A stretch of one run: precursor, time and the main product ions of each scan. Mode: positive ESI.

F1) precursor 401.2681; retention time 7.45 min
[337.2044 100]
[319.1953 39]
[338.2061 35]
[184.0755 32]
[331.2151 24]
[163.0150 23]
[313.2046 12]
[125.0013 12]
[339.2136 11]
[86.0950 10]
[356.2197 10]
[355.2141 10]
[393.9779 9]
[165.0048 8]
[314.2098 8]
[311.2910 8]
[183.0683 7]
[357.2322 7]
[181.0198 7]
[210.0781 7]
[258.0455 7]
[102.0892 7]

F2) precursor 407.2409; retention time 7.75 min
[407.2401 100]
[184.0728 59]
[264.2676 19]
[163.0155 12]
[124.9996 11]
[189.0063 8]
[334.1771 6]
[262.2539 6]
[203.0247 6]
[140.9830 6]
[169.0090 5]
[183.0333 5]
[185.0145 5]
[266.2735 4]
[153.0244 4]
[258.0139 4]
[335.1630 3]
[205.0208 3]
[175.9937 3]
[185.0633 3]
[265.2716 3]
[201.0132 3]

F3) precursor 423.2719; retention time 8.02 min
[423.2719 100]
[184.0735 19]
[367.1935 12]
[185.0071 6]
[163.0141 6]
[421.2616 6]
[165.0225 5]
[172.9912 4]
[243.2072 4]
[264.2714 4]
[97.0652 4]

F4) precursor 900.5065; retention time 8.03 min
[147.0475 100]
[184.0735 40]
[355.0717 36]
[191.0756 34]
[225.0459 25]
[148.0527 20]
[189.0915 19]
[324.9999 18]
[235.1013 17]
[133.0867 14]
[145.0729 11]
[233.1174 10]
[299.1373 10]
[165.0650 10]
[177.1093 9]
[89.0565 9]
[357.0698 9]
[356.0691 8]
[190.0979 8]
[279.0006 7]
[502.3386 7]
[143.1073 7]

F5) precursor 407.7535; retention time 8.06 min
[184.0734 100]
[264.2675 43]
[124.9987 25]
[163.0157 17]
[189.0029 16]
[174.9907 15]
[262.2532 13]
[335.1649 10]
[185.0117 10]
[265.2690 9]
[167.0351 7]
[203.0217 6]
[159.0129 6]
[86.0987 6]
[186.9902 6]
[171.0347 6]
[140.9849 6]
[191.0017 6]
[167.0054 5]
[337.1696 5]
[331.1367 5]
[199.0212 5]

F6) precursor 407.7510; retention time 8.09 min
[184.0734 100]
[264.2675 30]
[124.9990 17]
[163.0139 11]
[86.0959 11]
[189.0077 11]
[225.0419 9]
[174.9905 8]
[262.2530 7]
[170.9949 7]
[335.1756 6]
[154.9982 6]
[334.1689 5]
[181.0263 5]
[130.9984 5]
[185.0093 5]
[199.0289 5]
[215.0228 5]
[140.9793 5]
[265.2758 4]
[333.1511 4]
[183.0342 4]

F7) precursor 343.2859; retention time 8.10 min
[184.0724 100]
[264.2714 47]
[124.9974 30]
[186.0772 12]
[185.0767 9]
[265.2642 7]
[195.0698 5]
[96.0817 5]
[182.0518 5]

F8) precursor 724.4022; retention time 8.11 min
[184.0722 100]
[147.0468 74]
[542.4926 63]
[666.4876 44]
[543.4945 23]
[145.0681 19]
[191.0695 18]
[146.9845 17]
[225.0422 14]
[177.1161 10]
[189.0972 10]
[667.4865 9]
[121.0305 9]
[355.0600 8]
[453.2600 8]
[357.0747 8]
[185.0794 8]
[520.5219 8]
[101.0606 8]
[165.0539 8]
[502.4966 7]
[133.0878 7]

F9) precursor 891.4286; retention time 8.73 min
[891.4244 100]
[147.0459 9]
[184.0727 6]
[191.0725 4]
[299.0625 3]
[148.0527 3]
[133.0856 3]
[149.0486 2]
[628.5419 2]
[297.1360 2]
[369.1149 2]
[193.0675 2]
[343.2874 2]
[235.0982 2]
[192.0767 2]
[121.0319 2]
[629.5510 1]
[189.0971 1]
[630.5638 1]
[137.1319 1]
[494.1748 1]
[165.0615 1]

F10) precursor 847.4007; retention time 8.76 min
[847.4012 100]
[184.0729 98]
[147.0465 11]
[191.0708 5]

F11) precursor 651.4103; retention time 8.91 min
[651.4083 100]
[649.3933 17]
[595.3442 13]
[184.0726 11]
[371.1726 6]
[189.0084 2]
[539.2839 2]
[391.1935 2]
[491.2718 2]
[593.3231 2]
[185.0756 2]
[353.2283 2]
[133.0876 2]
[522.2712 2]
[227.0541 2]
[447.2760 2]
[162.0352 2]

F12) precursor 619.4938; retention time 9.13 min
[619.4923 100]
[339.2509 94]
[540.0072 72]
[477.9919 29]
[558.0176 25]
[340.2540 23]
[475.9956 16]
[393.9702 15]
[617.4774 15]
[455.9880 14]
[337.2362 13]
[415.9757 11]
[413.9757 9]
[541.0072 8]
[331.9532 7]
[351.9595 6]
[287.9475 5]
[457.9833 5]
[289.9429 5]
[395.9696 5]
[353.9541 5]
[333.9502 4]

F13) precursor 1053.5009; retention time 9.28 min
[1053.4971 100]
[147.0463 25]
[184.0707 7]
[189.0930 6]
[191.0692 4]
[279.1267 4]
[133.0866 3]
[1051.3584 3]
[629.3390 3]
[270.9583 3]
[145.0668 3]
[283.1853 3]
[235.1054 3]
[243.1245 3]

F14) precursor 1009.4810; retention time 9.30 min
[1009.4744 100]
[147.0465 12]
[191.0761 8]
[405.8998 6]
[206.0596 5]
[148.0432 5]
[619.4938 5]
[133.0829 4]
[177.1124 4]
[389.9184 4]
[189.0938 4]
[283.1677 4]
[789.4485 3]
[192.0790 3]
[235.1032 3]
[806.5609 3]
[281.0583 3]
[221.1308 3]
[89.0589 3]
[190.0964 3]
[373.0813 3]
[131.0683 3]

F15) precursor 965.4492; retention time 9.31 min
[965.4442 100]
[147.0469 13]
[133.0852 6]
[191.0743 4]
[177.1139 3]
[103.0236 2]
[745.4247 2]
[193.0747 2]
[299.0629 2]
[279.1259 1]
[376.9301 1]
[177.0410 1]
[192.0731 1]
[962.5038 1]
[235.1026 1]
[89.0558 1]
[145.0641 1]
[355.0717 1]
[236.1000 1]
[324.9961 1]
[300.2086 1]
[323.1457 1]

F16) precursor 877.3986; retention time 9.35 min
[877.3964 100]
[184.0725 86]
[147.0472 14]
[191.0738 11]
[305.9821 7]
[185.0789 4]
[145.0638 4]

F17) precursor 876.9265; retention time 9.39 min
[184.0723 100]
[147.0473 25]
[876.9161 22]
[191.0745 12]
[185.0760 8]
[305.9782 7]
[145.0678 7]
[225.0472 7]
[148.0479 6]
[189.0988 4]
[569.3025 4]
[195.0491 4]

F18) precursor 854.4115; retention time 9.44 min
[184.0730 100]
[191.0723 21]
[147.0467 21]
[133.0864 18]
[305.9784 13]
[854.4132 11]
[185.0794 11]
[145.0683 11]
[225.0470 10]
[299.0657 7]
[189.0924 7]
[251.0569 7]
[283.1770 6]
[188.1013 6]
[239.0963 5]
[852.6795 5]
[300.0597 5]
[481.2534 5]
[148.0491 5]
[177.1121 4]
[673.5198 4]
[306.9746 4]

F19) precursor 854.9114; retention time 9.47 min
[184.0736 100]
[147.0456 23]
[305.9808 23]
[854.9056 18]
[225.0451 12]
[177.1097 11]
[185.0778 11]
[481.2614 10]
[145.0676 9]
[551.3073 7]
[191.0696 7]
[673.5334 7]
[299.0627 6]
[146.9851 6]
[133.0827 6]
[284.0211 6]
[283.9958 5]
[295.1003 5]
[306.9767 5]
[173.0771 4]
[265.9864 4]
[356.0680 4]

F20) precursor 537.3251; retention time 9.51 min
[253.0414 100]
[309.1036 90]
[365.1667 85]
[282.2775 41]
[366.1691 18]
[310.1091 15]
[421.2325 15]
[499.2731 11]
[271.0576 7]
[283.2872 7]
[299.3159 6]
[254.0484 6]
[256.2611 4]
[327.1211 4]
[105.0678 4]

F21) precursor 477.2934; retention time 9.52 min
[253.0420 100]
[309.1031 44]
[254.0384 17]
[147.1174 10]
[365.1690 10]
[310.1151 6]
[162.1323 6]
[366.1762 4]

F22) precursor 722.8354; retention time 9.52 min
[184.0725 100]
[722.8283 14]
[185.0783 13]
[145.0700 9]
[147.0465 8]
[133.0884 5]
[167.0512 4]
[542.4966 4]

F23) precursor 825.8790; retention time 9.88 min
[184.0722 100]
[825.8851 64]
[147.0460 27]
[133.0856 17]
[191.0724 15]
[145.0697 12]
[148.0488 10]
[149.0407 10]
[225.0406 10]
[195.0440 9]
[235.1082 8]
[185.0769 7]
[177.1105 7]
[822.3298 6]
[415.0298 6]
[221.1432 6]
[167.0492 5]
[569.3117 5]
[193.1142 5]
[189.0936 5]
[525.2764 5]
[226.0462 5]

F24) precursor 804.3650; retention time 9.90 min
[184.0720 100]
[146.9814 21]
[623.5015 14]
[804.3726 11]
[747.5036 7]
[601.5239 5]
[621.5012 4]

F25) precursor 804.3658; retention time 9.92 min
[184.0736 100]
[146.9815 14]
[623.5008 14]
[747.4940 10]
[147.0464 8]
[624.4996 6]
[621.4914 6]
[804.3560 6]
[124.9976 4]

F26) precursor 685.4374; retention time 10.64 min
[685.4380 100]

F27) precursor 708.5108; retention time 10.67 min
[495.2662 100]
[607.3925 98]
[551.3293 97]
[663.4532 48]
[496.2739 35]
[552.3353 31]
[608.3879 29]
[664.4562 16]
[439.2044 16]
[609.3984 8]
[383.1294 7]
[184.0708 7]
[495.1914 6]
[497.2789 4]

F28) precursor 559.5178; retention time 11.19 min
[559.5165 100]
[559.4258 11]

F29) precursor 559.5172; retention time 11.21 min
[559.5167 100]
[237.1439 3]

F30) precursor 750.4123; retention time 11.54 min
[709.3854 100]
[711.3827 38]
[710.3944 37]
[712.3899 18]
[713.3919 5]
[710.2786 5]
[693.3449 5]
[711.2811 4]

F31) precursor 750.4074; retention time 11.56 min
[709.3810 100]
[711.3830 73]
[710.3824 49]
[712.3789 14]
[709.2895 7]
[693.3491 5]
[694.3478 4]

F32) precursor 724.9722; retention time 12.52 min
[701.9573 100]
[703.9604 43]
[683.9463 26]
[702.9630 23]
[711.9573 21]
[681.9462 16]
[582.0136 13]
[685.9445 7]
[637.9476 6]
[684.9478 6]
[724.9798 5]
[713.9426 5]
[682.9565 5]
[661.9421 5]
[534.7234 5]
[560.9951 5]
[602.0134 5]
[663.9496 4]
[704.9460 4]
[703.8745 4]
[622.0345 4]

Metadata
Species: Homo sapiens
Acquired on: maXis
Sample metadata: material: plasma
Study: S aureus infection biomarkers
Tags: GNPS, Metabolomics, plasma, human
Accession: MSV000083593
